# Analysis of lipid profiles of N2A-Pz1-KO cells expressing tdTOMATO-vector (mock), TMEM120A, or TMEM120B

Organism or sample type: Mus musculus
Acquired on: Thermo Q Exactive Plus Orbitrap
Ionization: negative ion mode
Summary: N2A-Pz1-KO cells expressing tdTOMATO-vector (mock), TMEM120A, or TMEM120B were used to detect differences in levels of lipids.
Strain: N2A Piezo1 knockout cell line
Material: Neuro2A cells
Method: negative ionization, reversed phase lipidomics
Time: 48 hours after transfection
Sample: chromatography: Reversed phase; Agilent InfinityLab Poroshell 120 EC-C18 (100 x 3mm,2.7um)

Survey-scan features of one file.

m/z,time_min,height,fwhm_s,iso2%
203.0234,6.13,7.7e4,5,-
213.1498,6.18,1.3e5,101,-
203.0329,6.20,3.6e5,7,-
218.0066,6.20,2.5e5,6,-
202.9877,6.20,9.3e4,7,-
239.1292,6.21,7.7e4,6,-
211.1342,6.24,1.4e5,7,-
218.0066,6.30,2.3e5,8,-
211.1342,6.31,1.4e5,5,-
234.9760,6.31,1.2e5,28,-
201.0258,6.35,4.3e5,9,-
209.1549,6.37,1.6e5,10,-
211.1342,6.37,1.4e5,2,-
253.1448,6.38,4.0e5,14,-
211.1342,6.41,1.4e5,5,-
203.0328,6.42,3.7e5,11,-
201.0257,6.43,4.1e5,7,-
202.9876,6.47,9.2e4,44,-
211.1341,6.49,1.3e5,3,-
203.0233,6.49,7.5e4,50,-
203.0328,6.50,3.7e5,8,-
444.9729,6.50,2.1e5,19,-
461.1819,6.51,3.0e5,15,-
201.0257,6.52,4.1e5,16,-
462.1853,6.55,9.2e4,14,-
477.1768,6.60,5.8e4,12,-
285.1263,6.61,1.6e5,17,-
211.1341,6.61,1.3e5,8,-
250.9762,6.63,1.0e5,19,-
223.0203,6.64,3.5e5,18,-
203.0327,6.68,4.0e5,11,-
203.0330,6.74,3.5e5,2,-
239.1291,6.74,1.5e5,29,-
494.9697,6.75,3.1e5,35,-
447.1345,6.76,4.3e5,13,-
201.0257,6.80,3.5e5,9,-
223.0283,6.80,6.2e4,4,-
218.0065,6.81,1.9e5,5,-
211.1341,6.83,1.6e5,13,-
223.0285,6.84,2.5e5,3,-
556.2897,6.86,2.3e5,17,-
224.0281,6.94,7.9e4,19,-
201.0257,6.96,3.5e5,10,-
454.2214,6.96,1.0e5,14,-
223.0285,6.98,5.6e5,8,-
309.1709,6.98,2.2e5,13,-
240.0594,6.98,1.9e5,18,-
203.0327,6.99,3.7e5,19,-
497.1674,6.99,7.2e4,39,-
240.0632,7.00,8.7e4,18,-
212.1375,7.01,2.1e5,3,-
243.1602,7.01,1.2e5,66,-
241.0567,7.01,1.2e5,20,-
223.0285,7.02,5.0e5,10,-
544.9662,7.02,1.3e5,20,-
256.2365,7.02,1.3e5,49,-
270.2076,7.03,7.0e4,16,-
315.2290,7.03,5.9e4,38,-
462.1853,7.04,6.3e4,11,-
212.1375,7.06,3.3e5,9,-
253.1447,7.10,1.4e5,33,-
245.1759,7.13,2.7e5,15,-
251.1654,7.14,1.2e5,16,-
201.0257,7.15,3.2e5,9,-
203.0328,7.18,3.8e5,14,-
223.1341,7.18,1.1e5,5,-
240.1325,7.20,8.5e4,22,-
217.0349,7.20,8.2e4,26,-
223.1341,7.21,1.5e5,7,-
285.1168,7.22,6.4e4,21,-
343.1763,7.24,5.6e4,65,-
327.1816,7.26,7.5e4,51,-
225.1498,7.27,1.9e5,12,-
277.1447,7.29,6.0e4,35,-
594.9634,7.30,9.2e4,15,-
348.2756,7.35,4.3e5,13,-
225.1498,7.36,2.6e5,5,-
473.2183,7.37,5.9e5,12,6
349.2790,7.38,9.2e4,11,-
201.0257,7.39,2.8e5,10,-
359.2916,7.39,8.4e4,9,-
293.1760,7.40,5.4e5,19,-
225.1498,7.42,3.0e5,3,-
218.0318,7.42,1.4e5,4,-
255.2331,7.43,5.5e5,34,-
203.0328,7.44,3.7e5,9,-
422.3278,7.44,1.2e5,11,-
223.0202,7.46,2.9e5,3,-
206.0072,7.46,1.1e5,90,-
365.1759,7.49,5.6e4,26,-
225.1498,7.50,3.8e5,5,-
203.0328,7.52,3.8e5,7,-
644.9602,7.57,9.2e4,13,-
203.0330,7.59,3.2e5,3,-
293.1794,7.59,3.0e5,13,8
255.1967,7.61,1.5e5,79,-
211.1341,7.62,1.4e5,3,-
239.1290,7.62,1.3e5,2,-
299.0808,7.65,7.0e4,15,-
241.1447,7.66,2.0e5,40,-
421.1552,7.66,1.6e5,12,-
253.1447,7.66,1.4e5,34,-
239.1291,7.66,1.1e5,15,-
401.3021,7.68,2.4e5,12,-
225.1498,7.69,4.6e5,15,-
448.1742,7.69,1.4e5,12,-
201.1497,7.71,8.0e4,28,-
431.1841,7.71,7.8e4,15,-
203.0327,7.73,4.0e5,8,-
468.2473,7.73,1.2e5,17,-
309.1530,7.73,7.8e4,18,-
306.0266,7.73,7.2e4,50,-
266.1475,7.74,1.3e5,5,-
423.1523,7.74,7.1e4,12,-
249.1497,7.75,1.9e5,17,-
402.3054,7.75,6.2e4,11,-
498.2835,7.77,1.4e5,11,-
291.9888,7.77,7.6e4,3,-
277.1479,7.77,6.8e4,14,-
259.1914,7.77,6.4e4,16,-
467.2440,7.78,3.6e5,22,-
265.1576,7.78,7.6e4,11,-
307.1585,7.78,6.1e4,11,-
694.9580,7.80,1.4e5,11,-
553.2845,7.80,9.9e4,8,-
489.2129,7.80,7.3e4,10,-
371.1723,7.80,7.2e4,10,-
351.1287,7.80,6.4e4,12,-
430.1574,7.80,5.8e4,13,-
362.2911,7.81,2.0e5,17,-
203.0332,7.83,3.1e5,4,-
388.0295,7.83,7.9e4,19,-
250.1530,7.83,6.0e4,9,-
350.1253,7.84,3.7e5,15,-
220.0268,7.84,1.5e5,29,-
323.1064,7.84,1.2e5,10,-
409.1665,7.84,1.2e5,14,-
455.0137,7.84,1.2e5,116,-
674.1848,7.84,1.0e5,11,-
283.1551,7.84,9.4e4,34,-
531.3027,7.84,6.9e4,10,-
675.1647,7.84,5.7e4,12,-
511.1568,7.85,1.9e5,11,-
593.1599,7.85,1.1e5,12,-
239.0597,7.85,9.2e4,14,-
482.2543,7.85,8.2e4,14,-
423.1368,7.85,5.6e4,11,-
429.1540,7.86,2.6e5,13,-
271.1914,7.86,1.0e5,15,-
227.1654,7.87,1.4e5,39,-
333.1352,7.87,8.8e4,10,-
537.0163,7.87,8.4e4,17,-
311.2227,7.88,4.7e5,12,-
338.1318,7.88,7.7e4,11,-
461.1591,7.88,6.6e4,13,-
693.0334,7.89,7.8e4,12,-
299.1487,7.91,1.4e5,14,-
256.1636,7.91,7.1e4,8,-
483.2622,7.91,5.9e4,9,-
238.0721,7.91,5.8e4,23,-
208.0979,7.92,1.4e5,16,-
484.2700,7.92,6.0e4,13,-
298.1562,7.93,5.0e5,13,-
379.1561,7.93,1.6e5,15,-
695.0301,7.93,1.5e5,12,-
697.0269,7.93,1.2e5,13,44
495.3801,7.93,9.9e4,11,-
201.0256,7.94,2.8e5,19,-
434.8648,7.94,2.4e5,24,-
312.2261,7.94,1.1e5,12,-
433.8712,7.94,9.7e4,23,-
222.0772,7.94,7.6e4,37,-
279.1602,7.94,5.7e4,19,-
203.0326,7.95,4.4e5,9,-
313.0785,7.95,4.3e5,14,-
314.0780,7.95,9.1e4,10,-
476.8762,7.97,7.4e4,22,-
316.9075,7.98,4.5e5,25,-
323.1897,7.98,2.8e5,18,-
466.8474,7.98,1.4e5,19,-
543.2571,7.98,7.8e4,10,-
282.9280,7.99,1.2e5,23,-
498.2472,7.99,8.2e4,24,-
373.0106,8.01,1.7e5,125,-
310.1770,8.01,1.1e5,4,-
474.8792,8.01,1.0e5,19,-
367.2119,8.01,6.4e4,11,-
318.9046,8.02,5.4e5,25,-
429.8770,8.02,3.1e5,23,-
744.9543,8.02,8.5e4,13,-
322.8987,8.02,7.9e4,18,-
491.8692,8.03,2.6e5,23,-
493.8662,8.03,2.0e5,24,-
464.8503,8.03,1.7e5,18,-
239.1265,8.03,1.5e5,21,-
493.8921,8.03,1.1e5,22,-
468.8444,8.03,7.6e4,20,-
320.9017,8.04,2.8e5,22,-
427.8801,8.04,1.5e5,20,-
203.0330,8.05,4.1e5,3,-
201.1133,8.05,6.1e4,10,-
354.2650,8.05,5.8e4,21,-
431.8741,8.06,2.5e5,23,-
489.8722,8.06,1.3e5,21,-
403.1327,8.06,7.3e4,11,-
371.2439,8.06,5.8e4,12,-
312.1720,8.07,3.2e5,6,-
280.9309,8.07,1.4e5,21,-
495.8632,8.07,1.0e5,20,-
385.1732,8.07,9.2e4,11,-
355.2125,8.09,9.9e4,14,-
273.2072,8.09,8.5e4,15,-
347.1994,8.09,7.5e4,15,-
455.2415,8.10,1.5e5,10,-
367.2163,8.10,1.3e5,16,-
550.9101,8.10,6.5e4,15,-
321.1295,8.10,6.0e4,15,-
494.8858,8.11,1.8e5,20,-
215.1653,8.11,1.4e5,32,-
239.1653,8.11,1.2e5,28,-
524.2992,8.11,8.8e4,15,-
462.8534,8.11,8.1e4,17,-
229.1809,8.12,2.1e5,25,-
310.1774,8.12,1.7e5,8,-
383.1761,8.12,1.6e5,13,-
450.3589,8.12,1.5e5,11,-
551.0320,8.12,1.4e5,94,-
617.2735,8.12,1.3e5,18,-
323.1686,8.14,1.0e5,18,-
255.1603,8.14,2.5e5,28,-
361.1666,8.14,1.2e5,12,-
357.1716,8.14,9.3e4,11,-
234.1581,8.16,4.1e5,13,-
277.1445,8.16,7.7e4,12,-
285.2071,8.17,1.8e5,16,-
570.2767,8.17,1.2e5,27,-
529.3048,8.17,8.9e4,9,-
573.3313,8.17,5.9e4,10,-
531.0446,8.19,7.1e4,73,-
397.2265,8.20,4.1e5,12,-
441.2527,8.20,2.3e5,11,-
346.2598,8.20,2.1e5,12,-
485.2788,8.20,1.4e5,11,-
516.2342,8.20,1.3e5,13,-
313.1754,8.20,1.2e5,15,-
433.1405,8.20,1.0e5,19,-
339.1787,8.20,8.7e4,14,-
593.2732,8.20,6.4e4,17,-
518.2521,8.20,6.2e4,11,-
280.1554,8.20,6.0e4,20,-
239.0674,8.21,4.5e5,18,-
598.2372,8.21,8.3e4,5,-
382.2084,8.21,6.7e4,13,-
311.1781,8.21,6.1e4,10,-
393.1717,8.23,5.0e5,14,-
569.2726,8.23,4.5e5,33,-
203.0327,8.23,3.6e5,8,-
421.2265,8.24,2.1e5,11,-
475.1748,8.24,1.8e5,14,-
396.1463,8.26,9.2e4,12,-
639.1810,8.26,6.6e4,10,-
218.0312,8.27,3.7e5,41,-
321.2105,8.27,2.7e5,8,-
394.1751,8.27,9.9e4,14,-
293.2123,8.28,3.4e5,15,-
247.1704,8.28,1.2e5,12,-
557.1781,8.28,9.7e4,14,-
422.2309,8.28,8.1e4,16,-
218.0317,8.29,2.6e5,4,-
381.2047,8.29,1.5e5,15,-
359.1839,8.29,1.3e5,15,-
794.9528,8.29,8.1e4,11,-
481.2571,8.32,2.7e5,18,-
557.2733,8.32,1.5e5,12,-
234.0261,8.32,7.6e4,18,-
321.2199,8.32,7.1e4,19,-
302.2336,8.33,3.8e5,12,-
388.1553,8.33,2.4e5,16,-
315.2539,8.35,1.3e5,17,-
702.2965,8.35,1.2e5,16,-
313.1808,8.35,9.1e4,15,-
524.2628,8.35,6.3e4,22,-
203.0326,8.36,3.7e5,13,-
360.2755,8.39,2.2e5,18,-
267.1602,8.39,9.8e4,23,-
482.2532,8.40,1.0e5,7,-
219.1391,8.40,5.8e4,18,-
283.1914,8.42,8.1e4,27,-
241.1446,8.43,1.9e5,12,-
783.2975,8.43,1.1e5,19,-
701.2932,8.44,3.2e5,15,-
865.3015,8.44,7.5e4,16,-
595.2886,8.45,5.8e5,20,-
469.2571,8.45,3.3e5,10,-
643.2888,8.45,2.0e5,17,-
271.1915,8.46,1.4e5,23,-
432.3694,8.46,1.3e5,13,-
590.2498,8.46,1.3e5,16,-
337.1842,8.46,7.7e4,24,-
429.3334,8.49,1.5e5,9,-
319.2278,8.49,1.1e5,10,-
520.2678,8.51,5.1e5,19,-
402.3588,8.51,4.2e5,11,-
407.2203,8.51,2.8e5,17,-
218.0317,8.51,2.6e5,5,-
583.2885,8.51,7.1e4,10,-
542.2499,8.51,5.9e4,10,-
253.1420,8.51,5.9e4,34,-
544.2676,8.52,5.5e5,18,-
489.1902,8.52,1.6e5,15,-
287.2227,8.52,9.1e4,16,-
607.2886,8.52,6.6e4,15,-
566.2499,8.52,6.2e4,10,-
411.2421,8.53,4.0e5,13,-
307.1948,8.53,1.7e5,3,-
448.2469,8.53,1.4e5,17,-
375.1822,8.53,1.3e5,11,-
327.1911,8.53,1.2e5,6,-
550.3146,8.53,9.2e4,20,-
462.2048,8.53,8.8e4,5,-
378.1566,8.53,5.9e4,12,-
325.1948,8.53,5.8e4,4,-
499.2943,8.55,1.2e5,16,-
233.1547,8.56,4.8e5,18,-
455.2683,8.56,2.4e5,13,-
690.3224,8.56,2.1e5,10,-
452.2782,8.56,1.6e5,13,-
772.3266,8.56,1.2e5,11,-
508.2678,8.56,8.1e4,22,-
543.3203,8.56,7.3e4,18,-
531.2723,8.56,6.9e4,13,-
291.1602,8.56,6.9e4,17,-
218.0311,8.57,4.0e5,6,-
512.2991,8.57,1.6e5,10,-
279.1634,8.57,1.5e5,14,-
792.4873,8.57,8.3e4,5,-
548.2625,8.57,6.8e4,28,-
407.1873,8.59,4.7e5,15,6
229.1808,8.59,3.4e5,19,-
555.2728,8.59,1.7e5,16,-
788.9770,8.59,9.6e4,14,-
203.0331,8.60,3.2e5,4,-
410.1618,8.60,1.2e5,13,-
507.2725,8.60,1.2e5,14,-
395.2203,8.60,6.9e4,17,-
456.2717,8.60,6.5e4,8,-
241.1810,8.62,1.4e5,92,-
412.2455,8.62,9.9e4,11,-
571.1934,8.62,8.8e4,12,-
343.1702,8.62,6.9e4,13,-
431.2087,8.62,6.4e4,18,-
653.1963,8.62,6.2e4,11,-
325.1940,8.62,6.0e4,17,-
327.1912,8.63,1.6e5,10,-
645.3044,8.64,3.5e5,18,8
339.2346,8.64,1.3e5,17,-
346.2597,8.64,7.8e4,10,-
383.2418,8.64,6.0e4,13,-
203.0326,8.66,4.1e5,8,-
270.2155,8.67,1.8e5,36,-
267.1965,8.67,8.2e4,20,-
482.7559,8.67,7.4e4,18,-
377.2308,8.69,1.2e5,12,-
339.1394,8.69,6.3e4,13,-
275.1686,8.69,5.7e4,8,-
628.3467,8.70,1.6e5,25,-
576.3305,8.70,1.3e5,21,-
592.2654,8.70,8.8e4,13,-
426.1897,8.70,7.4e4,20,-
338.2077,8.70,6.8e4,5,-
396.1792,8.70,5.7e4,23,-
293.2122,8.71,4.1e5,20,-
600.3303,8.71,2.1e5,18,-
485.0686,8.71,8.9e4,13,-
500.3589,8.71,6.3e4,15,-
818.5025,8.71,6.2e4,11,-
573.2943,8.73,1.1e5,9,-
518.2498,8.73,7.9e4,18,-
457.2358,8.74,3.2e5,14,-
520.3852,8.74,2.5e5,12,-
253.2173,8.74,8.9e4,18,-
470.2160,8.74,6.8e4,10,-
338.2087,8.76,2.5e5,11,-
481.2359,8.76,9.8e4,15,-
490.3747,8.76,8.1e4,9,-
620.3185,8.76,6.6e4,20,-
552.3520,8.76,6.6e4,9,-
546.2833,8.77,5.9e5,16,-
241.1445,8.77,1.8e5,12,-
798.3418,8.77,1.4e5,20,-
527.2817,8.77,1.3e5,22,-
944.5874,8.77,7.2e4,18,-
788.5467,8.77,6.3e4,18,-
403.1947,8.77,5.8e4,19,-
568.3255,8.77,5.7e4,23,-
478.2938,8.78,2.4e5,18,-
433.2359,8.78,2.1e5,16,-
1045.6499,8.78,6.9e4,14,-
554.2736,8.78,6.5e4,8,-
557.2884,8.78,5.9e4,15,-
